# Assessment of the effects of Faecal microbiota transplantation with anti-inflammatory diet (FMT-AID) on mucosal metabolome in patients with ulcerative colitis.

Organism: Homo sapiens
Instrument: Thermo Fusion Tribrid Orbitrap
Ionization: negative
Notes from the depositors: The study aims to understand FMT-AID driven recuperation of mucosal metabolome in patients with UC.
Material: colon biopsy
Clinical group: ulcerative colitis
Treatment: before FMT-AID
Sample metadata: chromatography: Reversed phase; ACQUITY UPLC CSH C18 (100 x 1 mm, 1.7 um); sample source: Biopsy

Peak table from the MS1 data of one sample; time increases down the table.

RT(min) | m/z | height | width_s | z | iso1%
2.29 | 340.1403 | 1.3e4 | 16 | - | -
2.32 | 399.0792 | 1.5e4 | 14 | - | -
2.32 | 404.1312 | 1.2e4 | 7 | - | -
2.32 | 174.0772 | 1.1e4 | 11 | - | -
2.32 | 303.1310 | 1.1e4 | 7 | - | -
2.32 | 358.0472 | 8.7e3 | 16 | - | -
2.35 | 324.9890 | 3.7e4 | 27 | - | -
2.35 | 370.9944 | 3.0e4 | 27 | - | -
2.35 | 331.0913 | 2.1e4 | 11 | - | -
2.35 | 251.9763 | 1.8e4 | 30 | - | -
2.35 | 327.9975 | 1.1e4 | 30 | - | -
2.35 | 270.0361 | 9.6e3 | 12 | - | -
2.35 | 334.0049 | 8.2e3 | 11 | - | -
2.35 | 158.0142 | 7.9e3 | 46 | - | -
2.38 | 300.0256 | 3.5e4 | 16 | - | -
2.38 | 425.0054 | 1.9e4 | 28 | - | -
2.38 | 196.0615 | 1.9e4 | 27 | - | -
2.38 | 506.0632 | 1.8e4 | 18 | - | -
2.38 | 325.9972 | 1.0e4 | 25 | - | -
2.38 | 212.0565 | 9.4e3 | 11 | - | -
2.41 | 360.1526 | 1.3e5 | 12 | 1 | 14
2.41 | 310.0247 | 9.3e4 | 18 | 1 | 10
2.41 | 316.0415 | 8.3e4 | 18 | 1 | 13
2.41 | 378.0120 | 3.0e4 | 18 | - | -
2.41 | 451.1101 | 2.6e4 | 11 | - | -
2.41 | 238.0253 | 2.1e4 | 14 | - | -
2.41 | 445.0931 | 1.9e4 | 12 | - | -
2.41 | 245.1144 | 1.5e4 | 28 | - | -
2.41 | 591.1525 | 1.1e4 | 7 | - | -
2.41 | 300.0161 | 1.1e4 | 9 | - | -
2.41 | 513.0804 | 1.0e4 | 9 | - | -
2.41 | 264.0282 | 8.8e3 | 14 | - | -
2.44 | 157.0141 | 1.1e5 | 11 | 1 | 6
2.44 | 147.0298 | 9.4e4 | 14 | - | -
2.44 | 424.1363 | 6.3e4 | 14 | 1 | 18
2.44 | 123.0086 | 5.4e4 | 389 | - | -
2.44 | 456.0839 | 4.1e4 | 14 | - | -
2.44 | 90.9941 | 3.8e4 | 11 | - | -
2.44 | 209.0568 | 2.4e4 | 18 | - | -
2.44 | 523.0533 | 2.3e4 | 16 | - | -
